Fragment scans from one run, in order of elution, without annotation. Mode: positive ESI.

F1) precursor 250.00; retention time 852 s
MAJOR (10-100%):
53.0389,55.0545,57.0701,59.0606,65.0387,67.0543,69.0700,77.0409,79.0590,81.0772,91.0594,93.0741,95.0534,95.0898,105.0711,107.0867,109.1012,115.0542,119.0856,121.1012,123.0804,128.0620,133.1011,137.0089,149.0233,159.1168,161.0961,168.9810

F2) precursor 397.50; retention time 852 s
MAJOR (10-100%):
59.0606,101.0620,102.0936
MINOR (0-10%):
53.0389,55.0545,57.0701,58.0654,60.0639,65.0387,67.0543,69.0699,79.0590,81.0772,84.0874,91.0594,93.0741,95.0534,95.0898,97.0681,105.0711,107.0867,109.1012,115.0542,115.0753,119.0855,123.1168,128.0620,235.0963

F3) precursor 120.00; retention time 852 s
MAJOR (10-100%):
50.0155,51.0233,53.0025,53.0389,55.0181,55.0545,58.0654,59.0494,59.0732,60.0446,62.9292,65.0387,67.0543,69.0700,79.0590,81.0772,91.0594,93.0377,93.0741,95.0534,95.0898,98.9875,100.0791,105.0459,105.0711,111.0441,118.0863
MINOR (0-10%):
58.0290

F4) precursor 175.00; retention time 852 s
MAJOR (10-100%):
55.0545,63.0231,65.0387,81.0772,83.0930,91.0594,100.1154,119.0491,121.0284,121.0395,123.0440,149.0233,163.0389
MINOR (0-10%):
51.0233,53.0389,57.0701,72.0444,79.0590,95.0534,105.0711,109.0648,119.0855,120.0525,133.0283,135.0439,150.0266,158.0964,164.0403

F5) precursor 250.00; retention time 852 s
MAJOR (10-100%):
53.0389,55.0545,57.0701,59.0606,65.0387,67.0543,69.0699,77.0409,79.0590,81.0772,91.0594,93.0741,95.0534,95.0898,105.0711,107.0867,109.1012,115.0542,119.0855,121.1012,123.0804,128.0620,133.1011,137.0089,149.0233,159.1168,161.0960,168.9810

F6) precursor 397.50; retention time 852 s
MAJOR (10-100%):
59.0606,91.0594,102.0937
MINOR (0-10%):
53.0389,55.0545,58.0654,60.0639,65.0387,67.0543,69.0699,79.0590,81.0772,84.0875,93.0741,95.0534,95.0898,97.0681,101.0620,105.0711,107.0867,109.0648,109.1012,115.0754,119.0492,119.0855,123.1168,235.0964

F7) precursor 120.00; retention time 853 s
MAJOR (10-100%):
50.0155,51.0233,53.0025,53.0389,55.0181,55.0545,58.0290,58.0654,59.0494,59.0732,60.0446,65.0387,67.0543,69.0336,69.0699,79.0590,81.0772,91.0594,93.0377,93.0741,95.0534,95.0898,98.9875,100.0790,105.0459,105.0710,111.0440,118.0862

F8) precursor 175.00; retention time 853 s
MAJOR (10-100%):
51.0233,55.0545,63.0231,65.0387,81.0772,83.0930,91.0594,100.1154,105.0711,119.0491,121.0284,121.0395,123.0440,149.0233,158.0963,163.0388
MINOR (0-10%):
53.0389,57.0701,67.0543,72.0444,79.0590,95.0534,109.0648,115.0542,119.0855,120.0524,135.0439,150.0267

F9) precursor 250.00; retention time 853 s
MAJOR (10-100%):
53.0389,55.0545,57.0701,59.0606,65.0387,67.0543,69.0699,71.0491,77.0409,79.0590,81.0772,83.0930,91.0594,93.0741,95.0534,95.0898,105.0711,107.0867,109.1011,115.0542,119.0855,121.1012,123.0804,128.0620,133.1011,137.0089,149.0233,159.1168

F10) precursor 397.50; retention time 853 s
MAJOR (10-100%):
59.0606,91.0594,102.0937
MINOR (0-10%):
55.0545,58.0654,60.0639,67.0543,69.0700,79.0590,81.0772,84.0874,93.0741,95.0534,95.0898,97.0681,101.0620,105.0711,107.0867,109.0648,109.1012,113.0597,115.0543,115.0753,119.0492,119.0856,121.1012,128.0620,235.0963

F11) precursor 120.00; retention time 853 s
MAJOR (10-100%):
50.0155,51.0233,53.0025,53.0389,55.0181,55.0545,58.0290,58.0654,59.0494,59.0732,60.0446,62.9292,65.0387,67.0543,69.0336,69.0699,79.0590,81.0772,91.0594,93.0741,95.0534,95.0898,98.9875,100.0791,105.0459,105.0711,111.0440,118.0862

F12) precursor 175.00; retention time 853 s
MAJOR (10-100%):
51.0233,55.0545,63.0231,65.0387,81.0772,83.0930,91.0593,95.0534,100.1154,105.0711,119.0491,121.0284,121.0395,123.0440,149.0233,158.0963,163.0389
MINOR (0-10%):
53.0389,57.0701,67.0543,72.0444,77.0409,79.0590,93.0741,115.0541,119.0855,120.0525,135.0439

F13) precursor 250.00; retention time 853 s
MAJOR (10-100%):
53.0389,55.0545,57.0701,59.0606,65.0387,67.0543,69.0699,71.0492,77.0409,79.0590,81.0772,83.0930,91.0594,93.0741,95.0534,95.0898,105.0711,107.0867,109.1012,115.0542,119.0492,119.0855,121.1012,123.0804,128.0620,133.1011,149.0233,159.1168

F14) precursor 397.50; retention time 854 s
MAJOR (10-100%):
59.0606,91.0594,119.0492
MINOR (0-10%):
53.0389,55.0545,60.0639,65.0387,67.0543,69.0700,79.0590,81.0772,84.0875,93.0741,95.0534,95.0898,97.0681,101.0620,102.0937,105.0711,107.0868,109.0648,109.1012,113.0597,115.0543,115.0754,119.0856,123.0804,235.0965

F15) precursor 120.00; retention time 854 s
MAJOR (10-100%):
50.0155,51.0233,53.0025,53.0389,55.0181,55.0545,58.0290,58.0654,59.0494,59.0732,60.0446,62.9292,65.0387,67.0544,69.0336,69.0700,79.0590,81.0772,83.0931,91.0594,93.0741,95.0535,95.0899,98.9875,100.0791,105.0460,105.0711,118.0862

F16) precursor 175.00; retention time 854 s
MAJOR (10-100%):
55.0545,63.0231,65.0387,81.0772,83.0930,91.0594,100.1155,119.0492,121.0285,149.0234,158.0964,163.0389
MINOR (0-10%):
51.0233,53.0389,57.0701,67.0543,72.0444,77.0409,79.0590,95.0534,105.0711,107.0868,109.0648,115.0543,119.0855,120.0525,121.0396,123.0441

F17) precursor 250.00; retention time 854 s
MAJOR (10-100%):
53.0389,55.0545,57.0702,59.0606,65.0387,67.0543,69.0699,77.0409,79.0590,81.0772,83.0930,85.0715,91.0594,93.0741,95.0534,95.0898,105.0711,107.0867,109.1012,115.0542,119.0492,119.0856,121.1012,123.0804,128.0621,133.1011,149.0234,159.1168

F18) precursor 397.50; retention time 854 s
MAJOR (10-100%):
59.0606,91.0594,119.0492
MINOR (0-10%):
53.0389,55.0545,65.0387,67.0544,69.0700,71.0492,79.0590,81.0773,84.0875,93.0742,95.0535,95.0899,97.0681,101.0621,102.0937,105.0711,107.0868,109.0648,109.1012,113.0597,115.0543,115.0754,119.0856,121.1012,128.0621

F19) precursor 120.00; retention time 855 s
MAJOR (10-100%):
50.0155,51.0233,53.0025,53.0389,55.0182,55.0545,58.0290,58.0654,59.0494,59.0732,60.0446,62.9292,65.0387,67.0543,69.0336,69.0700,79.0590,81.0772,83.0930,91.0594,93.0741,95.0535,95.0898,98.9875,100.0791,105.0459,105.0711,118.0863

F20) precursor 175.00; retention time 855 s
MAJOR (10-100%):
55.0545,57.0702,58.0654,63.0231,65.0387,81.0773,83.0930,91.0594,100.1155,105.0711,119.0492,121.0285,149.0234,158.0964
MINOR (0-10%):
51.0233,53.0389,67.0543,72.0444,79.0590,93.0741,95.0534,95.0898,115.0543,119.0856,120.0525,121.0396,123.0440,163.0389

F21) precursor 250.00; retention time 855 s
MAJOR (10-100%):
53.0389,55.0545,57.0702,58.0654,59.0606,65.0387,67.0544,69.0700,77.0409,79.0590,81.0772,83.0931,91.0594,93.0742,95.0535,95.0898,105.0460,105.0711,107.0868,109.1012,115.0543,119.0492,119.0856,121.1012,128.0621,133.1011,149.0234,159.1169

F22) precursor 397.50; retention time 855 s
MAJOR (10-100%):
59.0606,91.0594,119.0492
MINOR (0-10%):
55.0545,60.0639,65.0387,67.0543,69.0700,79.0590,81.0772,84.0875,93.0741,95.0535,95.0898,97.0681,101.0620,102.0937,105.0711,107.0867,109.0648,109.1012,113.0597,115.0543,115.0754,119.0856,121.1012,123.0804,128.0620

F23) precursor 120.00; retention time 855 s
MAJOR (10-100%):
50.0155,51.0233,53.0025,53.0389,55.0181,55.0545,58.0290,58.0654,59.0494,59.0732,60.0446,62.9292,65.0387,67.0543,69.0336,69.0700,79.0590,81.0772,83.0930,91.0594,93.0742,95.0534,95.0898,98.9875,100.0790,105.0459,105.0711,118.0862

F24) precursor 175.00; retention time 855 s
MAJOR (10-100%):
55.0545,57.0702,58.0654,63.0231,65.0387,81.0772,83.0930,91.0594,100.1155,115.0542,119.0491,121.0284,149.0234,158.0964
MINOR (0-10%):
51.0233,53.0389,67.0543,72.0444,76.0780,79.0590,93.0741,95.0534,95.0898,105.0711,119.0856,120.0525,121.0396,163.0389

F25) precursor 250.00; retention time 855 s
MAJOR (10-100%):
53.0389,55.0545,57.0701,58.0654,59.0606,65.0387,67.0543,69.0700,77.0409,79.0590,81.0772,83.0930,91.0594,93.0741,95.0535,95.0898,105.0711,107.0867,109.1012,115.0542,119.0492,119.0856,121.1012,128.0620,133.1011,147.1168,149.0234,159.1168

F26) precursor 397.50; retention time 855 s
MAJOR (10-100%):
59.0606,91.0594,119.0492
MINOR (0-10%):
53.0389,55.0545,60.0639,65.0387,67.0543,69.0336,69.0699,79.0590,81.0772,84.0875,93.0741,95.0534,95.0898,97.0681,101.0620,102.0937,105.0711,107.0867,109.0648,109.1012,113.0597,115.0543,115.0754,119.0856,121.1012

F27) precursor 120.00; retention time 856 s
MAJOR (10-100%):
50.0155,51.0233,53.0025,53.0389,55.0181,55.0545,58.0290,58.0654,59.0494,59.0732,60.0446,62.9292,65.0387,67.0543,69.0336,69.0699,79.0590,81.0772,83.0930,91.0594,93.0741,95.0534,95.0898,98.9875,100.0790,105.0459,105.0711,118.0862

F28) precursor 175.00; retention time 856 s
MAJOR (10-100%):
55.0545,57.0701,58.0654,63.0231,65.0387,76.0780,81.0772,83.0930,91.0594,100.1154,119.0491,121.0284,149.0233,158.0964
MINOR (0-10%):
51.0233,53.0389,67.0543,72.0444,79.0590,93.0741,95.0534,95.0898,105.0711,107.0867,115.0542,119.0855,120.0524,163.0389

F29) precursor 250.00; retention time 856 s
MAJOR (10-100%):
53.0389,55.0545,57.0701,58.0654,59.0606,65.0387,67.0543,69.0699,76.0780,77.0409,79.0590,81.0772,83.0930,91.0594,93.0741,95.0534,95.0898,105.0711,107.0867,109.1012,115.0542,119.0491,119.0855,121.1012,128.0620,133.1011,147.1168,149.0233

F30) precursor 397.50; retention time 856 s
MAJOR (10-100%):
59.0606,91.0594,119.0492
MINOR (0-10%):
53.0389,55.0545,65.0387,67.0543,69.0699,79.0590,81.0772,84.0875,89.0658,93.0741,95.0534,95.0898,97.0681,101.0620,102.0937,105.0711,107.0867,109.0648,109.1012,113.0597,115.0542,115.0753,119.0855,121.1012,123.0804

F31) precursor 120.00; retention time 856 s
MAJOR (10-100%):
50.0155,51.0233,53.0025,53.0389,55.0181,55.0545,58.0290,58.0654,59.0494,59.0732,60.0446,62.9292,65.0387,67.0543,69.0336,69.0699,79.0590,81.0772,83.0930,91.0594,93.0741,95.0534,95.0898,98.9875,100.0791,105.0460,105.0711,118.0862

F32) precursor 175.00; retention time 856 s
MAJOR (10-100%):
55.0545,57.0701,58.0654,63.0231,65.0387,76.0780,81.0772,83.0930,91.0594,100.1155,115.0542,119.0492,121.0285,149.0234,158.0964
MINOR (0-10%):
51.0233,53.0389,67.0543,72.0444,79.0590,93.0741,95.0534,95.0898,105.0711,107.0868,119.0855,120.0525,138.9927

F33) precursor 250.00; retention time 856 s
MAJOR (10-100%):
53.0389,55.0545,57.0701,58.0654,59.0606,65.0387,67.0543,69.0700,71.0492,77.0409,79.0590,81.0772,83.0930,91.0594,93.0741,95.0534,95.0898,105.0711,107.0867,109.1012,115.0543,119.0856,121.1012,128.0620,133.1011,147.1168,149.0234,159.1168

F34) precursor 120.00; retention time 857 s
MAJOR (10-100%):
50.0155,51.0233,53.0025,53.0389,55.0181,55.0545,58.0290,58.0654,59.0494,59.0732,60.0446,62.9292,65.0387,67.0543,69.0336,69.0699,79.0590,81.0772,83.0930,91.0594,93.0741,95.0534,95.0898,98.9875,100.0791,105.0460,105.0711,118.0862

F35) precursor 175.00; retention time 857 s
MAJOR (10-100%):
55.0545,57.0702,58.0654,63.0231,65.0387,76.0780,81.0773,83.0930,91.0594,100.1155,105.0711,107.0868,115.0543,119.0492,121.0285,149.0234,158.0964
MINOR (0-10%):
51.0233,53.0389,67.0544,72.0444,79.0590,93.0741,95.0534,95.0899,111.0441,119.0856,120.0525

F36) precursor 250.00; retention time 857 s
MAJOR (10-100%):
53.0389,55.0546,57.0702,58.0654,59.0606,65.0387,67.0544,69.0700,77.0409,79.0590,81.0773,83.0931,85.0716,91.0594,93.0742,95.0535,95.0899,105.0460,105.0711,107.0868,109.1012,115.0543,119.0856,121.1012,128.0621,133.1012,147.1169,149.0234

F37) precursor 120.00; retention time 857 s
MAJOR (10-100%):
50.0155,51.0233,53.0025,53.0389,55.0182,55.0545,58.0290,58.0654,59.0494,59.0732,60.0446,62.9292,65.0387,67.0544,69.0336,69.0700,79.0590,81.0773,83.0930,91.0594,93.0741,95.0534,95.0898,98.9875,100.0791,105.0460,105.0711,118.0862

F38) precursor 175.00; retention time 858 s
MAJOR (10-100%):
55.0545,57.0702,58.0654,65.0387,81.0772,83.0930,91.0594,100.1155,105.0711,119.0492,149.0234,158.0964
MINOR (0-10%):
51.0233,53.0389,63.0231,67.0544,69.0700,72.0444,76.0780,79.0590,93.0741,95.0535,95.0899,107.0867,115.0543,119.0855,120.0525,121.0285

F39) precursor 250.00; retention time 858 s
MAJOR (10-100%):
53.0389,55.0545,57.0701,58.0654,59.0606,65.0387,67.0543,69.0700,71.0492,77.0409,79.0590,81.0772,83.0930,85.0715,91.0594,93.0741,95.0534,95.0898,105.0711,107.0867,109.1012,115.0542,119.0856,121.1012,128.0621,133.1012,149.0234,159.1168

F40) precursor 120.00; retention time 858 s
MAJOR (10-100%):
50.0155,51.0233,53.0025,53.0389,55.0181,55.0545,58.0290,58.0654,59.0494,59.0606,59.0732,60.0446,62.9292,65.0387,67.0543,69.0336,69.0700,79.0590,81.0772,91.0594,93.0741,95.0534,95.0898,98.9875,100.0791,105.0460,105.0711,118.0862

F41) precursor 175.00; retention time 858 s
MAJOR (10-100%):
55.0545,57.0701,58.0654,65.0387,81.0772,83.0930,91.0594,100.1155,105.0711,115.0542,119.0492,119.0856,149.0233,158.0964
MINOR (0-10%):
51.0233,53.0389,63.0231,67.0544,69.0700,72.0444,76.0780,79.0590,93.0741,95.0534,95.0898,107.0867,120.0525,121.0284

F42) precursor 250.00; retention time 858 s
MAJOR (10-100%):
53.0389,55.0545,57.0701,59.0606,65.0387,67.0543,69.0700,71.0492,77.0409,79.0590,81.0772,83.0930,85.0715,91.0594,93.0741,95.0534,95.0898,105.0711,107.0867,109.1012,115.0542,119.0856,121.1012,123.0804,128.0620,133.1011,137.0961,159.1168

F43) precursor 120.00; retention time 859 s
MAJOR (10-100%):
50.0155,51.0233,53.0025,53.0389,55.0182,55.0545,58.0290,58.0654,59.0494,59.0732,60.0446,62.9292,65.0387,67.0543,69.0336,69.0700,79.0590,81.0772,91.0594,93.0741,95.0534,95.0899,98.9875,100.0791,103.0566,105.0460,105.0711,118.0862

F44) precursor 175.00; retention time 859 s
MAJOR (10-100%):
55.0545,57.0701,65.0387,67.0543,81.0772,83.0930,91.0594,95.0898,100.1154,105.0711,107.0867,115.0542,119.0491,119.0855,149.0234,158.0964
MINOR (0-10%):
51.0233,53.0389,58.0654,63.0231,69.0699,72.0444,79.0590,93.0741,95.0534,109.0648,120.0525,133.1011

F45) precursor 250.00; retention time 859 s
MAJOR (10-100%):
53.0389,55.0545,57.0701,59.0606,65.0387,67.0544,69.0700,71.0492,77.0409,79.0590,81.0772,83.0930,85.0715,91.0594,93.0741,95.0534,95.0898,105.0459,105.0711,107.0867,109.0648,109.1012,115.0542,119.0856,121.1012,128.0621,133.1011,159.1169

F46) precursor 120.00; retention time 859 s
MAJOR (10-100%):
50.0155,51.0233,53.0026,53.0389,55.0546,58.0290,58.0654,59.0494,59.0732,60.0447,62.9293,65.0387,67.0544,69.0336,69.0700,79.0590,81.0773,83.0931,91.0594,93.0742,95.0535,95.0898,98.9876,100.0791,103.0566,105.0460,105.0711,118.0863

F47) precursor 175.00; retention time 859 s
MAJOR (10-100%):
55.0545,57.0702,65.0387,67.0544,79.0590,81.0773,83.0930,91.0594,93.0741,95.0899,100.1155,105.0711,107.0868,115.0543,119.0492,119.0856,149.0234,158.0965
MINOR (0-10%):
51.0233,53.0389,58.0654,63.0231,69.0700,72.0444,95.0535,109.0648,120.0526,133.1012

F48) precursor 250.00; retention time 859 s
MAJOR (10-100%):
53.0389,55.0545,57.0701,59.0606,65.0387,67.0543,69.0700,77.0409,79.0590,81.0772,83.0930,85.0715,91.0594,93.0741,95.0534,95.0898,105.0711,107.0867,109.0648,109.1012,115.0542,119.0856,121.1012,128.0620,133.1011,137.0961,147.1168,159.1168

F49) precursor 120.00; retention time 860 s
MAJOR (10-100%):
50.0155,51.0233,53.0025,53.0389,55.0545,58.0290,58.0654,59.0494,59.0732,60.0446,62.9292,65.0387,67.0544,69.0336,69.0700,79.0590,81.0772,83.0931,91.0594,93.0741,95.0535,95.0899,98.9875,100.0791,103.0565,105.0460,105.0711,118.0863

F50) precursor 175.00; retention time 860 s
MAJOR (10-100%):
55.0545,57.0701,65.0387,67.0543,79.0590,81.0772,83.0930,91.0594,93.0741,95.0898,100.1154,105.0711,107.0867,119.0492,119.0856,149.0234,158.0964
MINOR (0-10%):
51.0233,53.0389,63.0231,69.0700,72.0444,84.0956,95.0534,109.0648,115.0542,120.0525,138.9928

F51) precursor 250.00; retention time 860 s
MAJOR (10-100%):
53.0389,55.0545,57.0702,59.0606,65.0387,67.0543,69.0700,77.0409,79.0590,81.0772,83.0930,85.0715,91.0594,93.0741,95.0535,95.0898,105.0711,107.0867,109.0648,109.1012,115.0543,119.0856,121.1012,123.0804,128.0620,133.1011,147.1168,159.1168

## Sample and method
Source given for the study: Air samples (PM2.5)
Mass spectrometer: Q Exactive HF-X
This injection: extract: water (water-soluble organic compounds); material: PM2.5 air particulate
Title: MCOH LC-Orbitrap HRMS ESI+ WSOC Dataset
Accession: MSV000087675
